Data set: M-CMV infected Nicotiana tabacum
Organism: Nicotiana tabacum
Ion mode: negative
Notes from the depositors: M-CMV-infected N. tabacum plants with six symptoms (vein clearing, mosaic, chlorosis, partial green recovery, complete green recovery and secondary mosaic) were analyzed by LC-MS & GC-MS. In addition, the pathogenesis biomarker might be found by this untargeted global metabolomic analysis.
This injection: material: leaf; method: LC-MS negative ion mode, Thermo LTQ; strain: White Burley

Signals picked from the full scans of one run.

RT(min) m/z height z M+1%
3.49 519.2 3.6e3 1 32
3.49 355.1 3.2e3 1 28
3.49 354.4 8.6e2 - -
3.49 612.4 5.4e2 - -
3.49 338.3 5.2e2 - -
3.49 657.2 5.1e2 - -
3.49 582.3 5.0e2 - -
3.49 644.8 4.8e2 - -
3.49 627.5 4.8e2 - -
3.50 601.0 2.5e3 1 60
3.50 560.8 1.4e3 1 28
3.50 516.5 1.2e3 - -
3.50 337.1 1.1e3 - -
3.50 577.8 8.6e2 - -
3.50 515.5 8.4e2 - -
3.50 622.9 5.3e2 - -
3.51 684.4 9.4e2 1 35
3.51 621.1 5.4e2 - -
3.52 549.3 1.9e3 1 46
3.52 456.2 1.4e3 - -
3.52 236.5 1.0e3 - -
3.52 517.4 9.6e2 - -
3.52 366.8 5.7e2 - -
3.53 442.4 2.2e3 1 36
3.53 154.1 1.5e3 - -
3.53 625.2 1.5e3 - -
3.53 258.8 8.7e2 - -
3.53 458.1 6.9e2 1 32
3.53 479.1 5.6e2 - -
3.53 647.1 5.0e2 - -
3.53 343.2 2.0e3 1 39
3.53 364.6 5.3e2 - -
3.54 345.2 6.6e2 - -
3.54 176.1 5.6e2 - -
3.54 347.1 5.0e2 - -
3.55 884.3 1.2e3 1 49
3.55 328.8 8.1e2 - -
3.56 241.1 2.0e3 - -
3.56 195.1 1.1e3 - -
3.56 236.1 6.6e2 - -
3.56 536.3 6.1e2 1 45
3.56 997.4 5.2e2 - -
3.56 292.2 5.2e2 - -
3.56 287.0 5.0e2 - -
3.57 435.2 1.2e3 - -
3.57 368.9 1.1e3 - -
3.57 839.4 5.8e2 - -
3.58 490.4 3.1e3 1 29
3.58 507.4 1.2e3 - -
3.58 341.2 1.2e3 - -
3.58 509.4 7.9e2 - -
3.58 248.1 4.6e2 - -
3.58 508.5 7.1e2 - -
3.58 380.8 6.2e2 - -
3.58 260.2 5.7e2 - -
3.58 688.6 5.2e2 - -
3.58 585.0 4.7e2 - -
3.59 239.0 1.8e3 - -
3.59 519.0 1.8e3 - -
3.59 449.2 1.4e3 - -
3.59 96.2 1.2e3 - -
3.59 851.3 1.2e3 - -
3.59 608.5 1.2e3 - -
3.59 522.3 1.0e3 - -
3.59 623.3 8.5e2 1 52
3.59 339.7 6.0e2 - -
3.59 685.3 4.9e2 - -
3.59 316.9 4.8e2 - -
3.59 510.5 4.6e2 - -
3.59 467.2 4.6e2 - -
3.60 424.2 3.0e3 1 32
3.60 652.2 1.4e3 - -
3.60 236.9 1.1e3 - -
3.60 983.3 9.8e2 - -
3.60 469.4 5.2e2 - -
3.61 535.2 1.5e3 - -
3.61 401.2 9.1e2 - -
3.61 451.3 9.0e2 - -
3.61 323.1 6.1e2 - -
3.61 328.3 6.0e2 - -
3.61 804.4 5.6e2 - -
3.61 616.3 5.6e2 - -
3.62 327.2 1.4e3 - -
3.62 789.3 1.0e3 1 59
3.62 436.1 7.3e2 - -
3.62 651.7 6.1e2 - -
3.62 388.3 5.2e2 - -
3.62 588.4 4.9e2 - -
3.62 470.5 4.9e2 - -
3.62 524.3 4.7e2 - -
3.62 784.3 4.7e2 - -
3.63 565.3 7.7e2 1 51
3.63 579.2 6.4e2 - -
3.63 642.1 5.4e2 - -
3.63 852.3 5.3e2 - -
3.63 442.5 5.3e2 - -
3.63 496.6 5.1e2 - -
3.63 228.2 3.4e3 - -
3.63 431.3 2.5e3 1 29
3.63 457.0 1.6e3 - -
3.63 315.2 1.2e3 - -
3.63 371.2 9.6e2 - -
3.63 379.2 7.8e2 - -
3.63 520.1 7.8e2 - -
3.63 391.7 5.4e2 - -
3.63 599.3 5.2e2 - -
3.63 646.4 5.2e2 - -
3.63 662.7 4.8e2 - -
3.63 366.7 4.6e2 - -
3.64 444.4 2.0e3 1 43
3.64 601.1 1.1e3 - -
3.64 443.3 9.8e2 - -
3.64 542.6 7.2e2 - -
3.64 266.5 6.9e2 - -
3.64 478.8 6.7e2 - -
3.64 598.2 5.6e2 - -
3.64 865.4 5.4e2 1 80
3.64 557.3 4.7e2 - -
3.64 580.2 4.6e2 - -
3.65 895.5 1.3e3 - -
3.65 393.2 1.1e3 - -
3.65 856.7 9.4e2 - -
3.65 314.3 9.0e2 - -
3.65 468.4 6.6e2 - -
3.66 859.1 1.0e3 1 84
3.66 291.2 7.4e2 - -
3.66 897.5 5.4e2 - -
3.66 948.4 5.4e2 - -
3.66 353.2 4.7e2 - -
3.67 407.2 6.1e2 - -
3.67 258.3 6.0e2 - -
3.67 376.2 5.2e2 - -
3.67 400.3 4.8e2 - -
3.67 492.5 4.7e2 - -
3.68 221.0 4.2e3 1 27
3.68 698.3 3.3e3 1 40
3.68 446.4 2.6e3 1 38
3.68 603.1 1.8e3 - -
3.68 324.1 1.3e3 - -
3.68 160.3 1.2e3 - -
3.68 585.4 8.1e2 - -
3.68 602.3 8.0e2 - -
3.68 689.3 7.1e2 - -
3.68 605.2 6.8e2 - -
3.68 326.1 4.8e2 - -
3.68 720.4 1.0e3 1 48
3.68 688.3 8.0e2 - -
3.68 742.3 7.1e2 - -
3.68 420.3 6.6e2 - -
3.68 635.3 5.8e2 - -
3.68 697.6 5.7e2 - -
3.68 634.3 5.0e2 - -
3.68 624.9 5.0e2 - -
3.68 559.2 5.0e2 - -
3.68 560.3 4.8e2 - -
3.68 646.7 4.8e2 - -
3.69 250.9 2.2e3 - -
3.69 488.4 1.6e3 - -
3.69 265.0 9.6e2 - -
3.69 399.2 6.2e2 - -
3.69 507.3 5.0e2 - -
3.70 517.3 1.1e3 - -
3.70 449.3 1.1e3 - -
3.70 350.1 8.7e2 - -
3.70 387.2 8.4e2 - -
3.70 634.7 5.1e2 - -
3.71 392.3 5.6e2 - -
3.71 266.3 5.2e2 - -
3.71 491.4 5.1e2 - -
3.72 509.4 1.1e3 - -
3.72 448.7 6.8e2 - -
3.72 378.6 6.1e2 - -
3.72 510.5 5.8e2 - -
3.72 252.1 5.3e2 - -
3.72 348.6 5.1e2 - -
3.72 713.3 5.1e2 - -
3.72 745.4 4.9e2 - -
3.72 402.2 4.6e2 - -
3.73 884.4 2.3e3 1 42
3.73 341.2 2.2e3 - -
3.73 463.2 1.6e3 1 35
3.73 236.4 9.5e2 - -
3.73 312.7 6.4e2 - -
3.73 386.6 5.8e2 - -
3.73 652.3 4.9e2 - -
3.73 622.3 4.7e2 - -
3.73 429.3 4.6e2 - -
3.73 128.1 1.6e3 - -
3.73 339.1 1.2e3 - -
3.73 86.2 1.2e3 - -
3.73 405.3 1.1e3 1 33
3.73 272.7 1.0e3 - -
3.73 364.4 8.8e2 - -
3.73 84.1 5.6e2 - -
3.73 404.2 4.7e2 - -
3.74 803.4 3.8e3 - -
3.74 321.1 3.0e3 1 24
3.74 224.1 7.7e2 - -
3.74 272.2 5.4e2 - -
3.74 601.4 4.9e2 - -
3.74 673.3 4.8e2 - -
3.74 369.2 4.7e2 - -
3.75 819.4 1.1e3 - -
3.75 600.4 5.4e2 - -
3.75 677.6 4.8e2 - -
3.75 669.5 4.6e2 - -
3.76 938.1 1.9e3 1 65
3.76 395.1 5.6e2 - -
3.76 309.2 5.4e2 - -
3.76 286.3 4.7e2 - -
3.77 337.2 3.0e3 1 25
3.77 372.3 9.5e2 - -
3.77 744.7 6.6e2 - -
3.77 577.5 5.9e2 - -
3.77 557.1 5.0e2 - -
3.77 579.5 4.8e2 - -
3.77 587.3 4.6e2 - -
3.78 289.2 3.5e3 1 20
3.78 444.4 2.2e3 1 38
3.78 539.1 1.0e3 - -
3.78 576.4 9.0e2 - -
3.78 785.4 8.4e2 1 63
3.78 516.0 6.7e2 - -
3.78 676.9 5.9e2 - -
3.78 578.7 5.5e2 - -
3.78 477.3 5.2e2 - -
3.78 581.2 4.7e2 - -
3.78 387.2 1.4e3 - -
3.78 280.4 9.2e2 - -
3.78 327.4 8.2e2 - -
3.78 367.2 5.5e2 - -
3.78 326.3 5.1e2 - -
3.79 821.0 1.9e3 1 67
3.79 461.3 1.4e3 1 30
3.79 280.6 1.1e3 - -
3.79 775.5 1.0e3 1 51
3.79 313.2 7.8e2 - -
3.79 363.1 6.7e2 - -
3.79 601.1 5.8e2 - -
3.79 550.4 4.9e2 - -
3.79 671.3 4.6e2 - -
3.80 441.2 1.1e3 - -
3.80 698.3 6.8e2 1 61
3.80 984.3 5.6e2 - -
3.81 341.2 2.8e3 1 38
3.81 453.3 2.0e3 - -
3.81 439.2 1.8e3 1 32
3.81 402.4 1.1e3 - -
3.81 416.9 1.0e3 - -
3.81 435.2 1.0e3 - -
3.81 319.4 9.1e2 - -
3.81 825.4 8.5e2 1 71
3.81 389.0 6.7e2 - -
3.81 418.1 5.6e2 - -
3.81 847.3 5.1e2 - -
3.82 857.3 4.0e3 1 47
3.82 401.8 3.0e3 - -
3.82 878.9 1.0e3 - -
3.82 872.4 9.0e2 - -
3.82 901.2 8.0e2 - -
3.82 685.5 7.4e2 - -
3.82 317.2 7.4e2 - -
3.82 282.3 6.9e2 - -
3.82 686.3 5.8e2 1 57
3.82 848.4 5.6e2 - -
3.82 896.0 5.6e2 - -
3.82 653.1 5.0e2 - -
3.83 339.2 1.6e3 - -
3.83 651.4 8.1e2 - -
3.83 652.1 7.1e2 - -
3.83 237.2 6.8e2 - -
3.83 612.4 4.9e2 - -
3.83 874.3 4.8e2 - -
3.83 657.7 4.6e2 - -
3.84 357.2 4.2e3 1 26
3.84 482.2 2.0e3 - -
3.84 636.5 9.6e2 - -
3.84 484.3 8.1e2 - -
3.84 144.2 2.1e3 - -
3.84 793.4 1.2e3 1 59
3.84 632.4 7.3e2 1 53
3.84 246.1 5.5e2 - -
3.84 328.7 5.3e2 - -
3.84 665.2 4.9e2 - -
3.85 188.1 9.7e2 - -
3.85 301.2 8.5e2 - -
3.85 703.0 6.3e2 - -
3.85 694.8 5.1e2 - -
3.86 391.2 1.8e3 1 27
3.86 432.2 1.4e3 1 44
3.86 343.3 1.2e3 - -
3.86 475.2 1.1e3 1 35
3.86 236.4 1.0e3 - -
3.86 405.3 9.0e2 - -
3.86 491.3 8.7e2 - -
3.86 412.3 5.7e2 - -
3.86 637.4 5.6e2 - -
3.86 601.9 4.9e2 - -
3.86 740.2 4.8e2 - -
3.86 523.9 4.7e2 - -
3.86 429.2 4.7e2 - -
3.87 453.3 1.8e3 1 39
3.87 220.1 1.1e3 - -
3.87 417.4 9.6e2 - -
3.87 490.9 7.7e2 - -
3.88 472.4 1.2e3 - -
3.88 650.1 8.5e2 - -
3.88 649.4 7.9e2 - -
3.88 402.2 6.7e2 - -
3.88 533.0 6.0e2 1 55
3.89 827.4 1.3e3 1 48
3.89 849.2 8.2e2 - -
3.89 594.6 5.2e2 - -
3.89 333.2 5.0e2 - -
3.89 850.5 4.9e2 1 65
3.89 543.1 4.8e2 - -
3.89 316.0 4.7e2 - -
3.89 449.2 3.3e3 1 28
3.89 86.3 1.5e3 - -
3.89 312.4 1.3e3 - -
3.89 766.1 1.2e3 - -
3.89 258.9 7.9e2 - -
3.89 394.7 6.9e2 - -
3.89 351.0 6.8e2 - -
3.89 403.0 6.1e2 - -
3.90 734.2 8.1e2 - -
3.90 365.2 5.9e2 - -
3.90 350.3 5.6e2 - -
3.90 377.1 5.4e2 - -
3.90 769.4 5.2e2 - -
3.90 404.6 4.8e2 - -
3.90 466.7 4.7e2 - -
3.90 528.4 4.7e2 - -
3.91 250.3 2.1e3 - -
3.91 267.0 1.1e3 - -
3.91 286.8 5.7e2 - -
3.92 160.3 1.4e3 - -
3.92 733.1 1.0e3 - -
3.92 379.0 6.2e2 - -
3.92 584.5 5.0e2 - -
3.92 471.3 4.9e2 - -
3.93 527.3 7.8e2 - -
3.93 340.2 7.7e2 - -
3.93 313.1 7.6e2 - -
3.93 467.2 6.3e2 - -
3.93 510.4 4.7e2 - -
3.94 481.2 3.6e3 - -
3.94 424.9 2.0e3 1 29
3.94 393.3 7.5e2 - -
3.94 334.5 7.4e2 - -
3.94 419.4 6.7e2 - -
3.94 513.2 6.4e2 - -
3.94 552.1 5.8e2 - -
3.94 400.5 5.8e2 - -
3.94 627.4 5.8e2 - -
3.94 304.8 5.5e2 - -
3.94 860.2 1.3e3 - -
3.94 328.8 7.8e2 - -
3.94 316.9 7.7e2 - -
3.94 483.3 7.4e2 - -
3.94 804.3 7.0e2 - -
3.94 517.5 6.4e2 - -
3.94 300.3 5.9e2 - -
3.94 342.3 5.6e2 - -
3.94 312.8 5.6e2 - -
3.94 612.5 5.0e2 - -
3.95 206.3 1.3e3 - -
3.95 334.9 7.8e2 - -
3.95 356.5 7.5e2 - -
3.95 598.5 5.1e2 - -
3.95 306.8 4.7e2 - -
3.96 120.1 1.3e3 - -
3.96 295.2 5.6e2 - -
3.96 366.9 5.2e2 - -
3.97 388.5 6.8e2 - -
3.97 493.6 6.7e2 - -
3.97 353.0 4.7e2 - -
3.98 536.5 5.7e2 - -
3.98 192.0 5.2e2 - -
3.98 670.7 4.8e2 - -
3.99 470.4 9.7e2 - -
3.99 489.3 9.2e2 - -
3.99 841.4 8.1e2 - -
3.99 469.3 7.6e2 - -
3.99 534.3 5.3e2 - -
3.99 863.1 5.3e2 1 80
3.99 409.1 5.3e2 - -
3.99 849.5 5.2e2 - -
3.99 805.5 2.0e3 1 48
3.99 634.5 1.8e3 1 33
3.99 369.2 1.3e3 - -
3.99 370.3 7.4e2 - -
3.99 533.4 4.9e2 - -
4.00 323.2 1.1e3 - -
4.00 484.5 5.8e2 - -
4.00 642.8 4.9e2 - -
4.00 417.2 4.7e2 - -
4.01 144.3 2.7e3 - -
4.01 880.8 1.2e3 - -
4.01 485.2 6.9e2 - -
